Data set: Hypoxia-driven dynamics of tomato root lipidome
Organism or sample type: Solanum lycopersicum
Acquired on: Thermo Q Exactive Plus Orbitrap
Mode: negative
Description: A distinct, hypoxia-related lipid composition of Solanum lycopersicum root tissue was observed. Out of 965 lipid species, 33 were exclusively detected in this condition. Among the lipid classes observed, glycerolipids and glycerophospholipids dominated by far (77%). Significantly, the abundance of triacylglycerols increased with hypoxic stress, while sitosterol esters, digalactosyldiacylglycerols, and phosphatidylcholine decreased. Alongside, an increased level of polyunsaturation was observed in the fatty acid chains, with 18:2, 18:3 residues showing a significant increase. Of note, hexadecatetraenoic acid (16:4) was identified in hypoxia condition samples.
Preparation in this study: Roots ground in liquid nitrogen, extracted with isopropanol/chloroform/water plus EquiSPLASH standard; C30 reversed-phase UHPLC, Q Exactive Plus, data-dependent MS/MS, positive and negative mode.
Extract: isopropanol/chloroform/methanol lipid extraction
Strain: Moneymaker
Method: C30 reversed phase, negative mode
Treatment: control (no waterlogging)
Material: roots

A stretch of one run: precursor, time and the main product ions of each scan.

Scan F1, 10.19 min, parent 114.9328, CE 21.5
[114.9327,100%]|[99.9243,78%]|[68.9943,15%]
[97.9299,10%]

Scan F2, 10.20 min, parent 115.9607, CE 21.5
[99.9243,100%]

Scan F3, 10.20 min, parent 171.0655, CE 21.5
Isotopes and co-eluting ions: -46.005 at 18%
[127.0751,100%]|[171.0653,62%]|[109.0645,21%]
[127.1116,14%]|[73.9527,9%]

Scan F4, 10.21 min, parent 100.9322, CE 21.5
[100.9321,100%]|[83.9292,1%]

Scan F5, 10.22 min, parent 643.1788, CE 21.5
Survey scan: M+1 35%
[158.9745,100%]|[112.9842,58%]|[115.9193,41%]
[100.9321,15%]|[165.9778,12%]|[68.9941,7%]
[628.3578,5%]|[175.1658,5%]|[180.9052,5%]
[228.1389,4%]

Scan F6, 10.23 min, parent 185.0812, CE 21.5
[156.8936,100%]|[141.0910,73%]|[185.0811,55%]
[140.8986,46%]|[70.0392,42%]|[70.0436,27%]
[125.0957,16%]|[112.9841,11%]|[168.1408,8%]
[123.0799,8%]|[167.0706,8%]|[141.1279,7%]
[140.9074,7%]|[161.0766,7%]

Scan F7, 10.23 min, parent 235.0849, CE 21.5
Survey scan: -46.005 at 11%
[145.0162,100%]|[90.9319,63%]|[146.9583,36%]
[219.1010,32%]|[173.0104,27%]|[128.9840,21%]
[178.0414,17%]|[103.9184,16%]|[90.9249,16%]
[55.9579,15%]

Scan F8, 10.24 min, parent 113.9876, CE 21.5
[68.9943,100%]|[69.9976,95%]|[97.9298,28%]
[113.9877,16%]|[59.0487,2%]

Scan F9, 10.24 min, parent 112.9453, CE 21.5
[68.9942,100%]

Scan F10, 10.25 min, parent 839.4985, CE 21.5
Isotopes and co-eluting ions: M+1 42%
[839.5000,100%]|[68.8900,45%]|[163.0329,5%]
[61.9868,4%]|[821.4241,2%]|[718.2637,2%]
[73.8743,2%]|[95.0064,2%]

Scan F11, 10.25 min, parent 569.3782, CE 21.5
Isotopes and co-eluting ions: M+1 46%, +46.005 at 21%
[569.3776,100%]|[163.0326,29%]|[541.3828,12%]
[147.0540,3%]|[59.0904,2%]|[222.2747,2%]
[71.0434,2%]|[95.9030,2%]|[59.9422,2%]
[51.8941,2%]

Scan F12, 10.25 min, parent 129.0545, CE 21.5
[99.9243,100%]|[85.0280,51%]|[129.0540,40%]
[101.0232,34%]|[84.9374,30%]|[84.9837,27%]
[117.1462,22%]|[93.1227,18%]

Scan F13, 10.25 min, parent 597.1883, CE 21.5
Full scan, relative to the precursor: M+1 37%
[158.9744,100%]|[115.9194,46%]|[100.9323,28%]
[71.0560,19%]|[71.0606,15%]|[112.9841,14%]
[71.0638,11%]|[193.8489,8%]|[388.8835,7%]
[591.2719,7%]|[228.2593,7%]|[374.0975,7%]
[57.0744,5%]

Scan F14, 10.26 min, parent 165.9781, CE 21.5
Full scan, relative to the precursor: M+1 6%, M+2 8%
[165.9781,100%]|[70.0544,4%]|[70.0586,2%]
[162.9047,1%]|[59.9333,1%]

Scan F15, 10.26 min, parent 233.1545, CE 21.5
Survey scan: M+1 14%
[233.1542,100%]|[83.0487,2%]|[219.0842,2%]
[188.9427,1%]

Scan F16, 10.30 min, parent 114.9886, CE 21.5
[99.9243,100%]|[68.9942,11%]|[97.9299,9%]

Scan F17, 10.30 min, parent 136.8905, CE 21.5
[136.8905,100%]|[93.0332,33%]

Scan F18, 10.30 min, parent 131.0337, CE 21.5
[113.9249,100%]|[99.9244,30%]|[87.0437,19%]
[131.0339,8%]|[85.0647,8%]|[98.9375,5%]
[85.8992,3%]

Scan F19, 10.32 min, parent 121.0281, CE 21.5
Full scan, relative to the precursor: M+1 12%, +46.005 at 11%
[121.0282,100%]|[70.0641,15%]|[70.0685,11%]
[94.0283,8%]|[100.9243,3%]

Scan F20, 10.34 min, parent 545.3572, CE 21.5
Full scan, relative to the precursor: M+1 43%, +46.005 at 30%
[163.0325,100%]|[545.3574,4%]

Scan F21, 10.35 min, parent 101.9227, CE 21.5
[99.9244,100%]|[101.9227,66%]

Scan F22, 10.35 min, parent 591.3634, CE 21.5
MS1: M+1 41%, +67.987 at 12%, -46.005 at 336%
[68.9453,100%]|[163.0324,98%]|[68.9495,60%]
[545.3578,19%]|[257.2120,17%]|[528.3535,9%]
[207.9743,7%]|[62.9246,7%]|[275.9932,6%]
[333.1346,6%]|[273.8756,6%]

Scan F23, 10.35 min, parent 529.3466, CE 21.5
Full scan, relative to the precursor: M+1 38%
[529.3463,100%]|[163.0325,48%]|[245.0754,22%]
[501.3548,17%]|[511.3357,9%]|[162.0246,8%]
[484.0879,7%]|[87.9971,6%]|[203.9769,6%]
[110.0107,6%]|[431.9669,6%]

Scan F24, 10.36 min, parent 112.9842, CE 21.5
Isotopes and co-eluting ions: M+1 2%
[68.9942,100%]|[112.9842,10%]

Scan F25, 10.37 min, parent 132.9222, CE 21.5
[115.9193,100%]|[132.9222,21%]|[100.9322,10%]
[116.9193,5%]

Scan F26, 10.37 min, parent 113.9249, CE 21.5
[113.9249,100%]|[68.9942,24%]|[69.9976,22%]
[97.9299,13%]|[71.0510,2%]|[71.0552,1%]

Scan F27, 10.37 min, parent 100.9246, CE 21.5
[100.9321,100%]|[99.9243,28%]|[100.9246,27%]
[100.9658,1%]|[100.9022,1%]

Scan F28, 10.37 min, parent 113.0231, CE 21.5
[68.9942,100%]

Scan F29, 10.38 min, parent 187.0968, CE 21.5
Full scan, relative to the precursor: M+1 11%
[187.0969,100%]|[125.0959,46%]|[159.8929,37%]
[158.8918,31%]|[143.8977,25%]|[142.8969,22%]
[169.0862,4%]|[115.9192,4%]|[113.9248,3%]
[98.9376,3%]|[126.0992,3%]|[97.9300,2%]

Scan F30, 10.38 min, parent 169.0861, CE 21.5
[125.0958,100%]|[169.0862,36%]|[71.0488,9%]
[97.0644,9%]|[125.0594,8%]|[107.9618,5%]
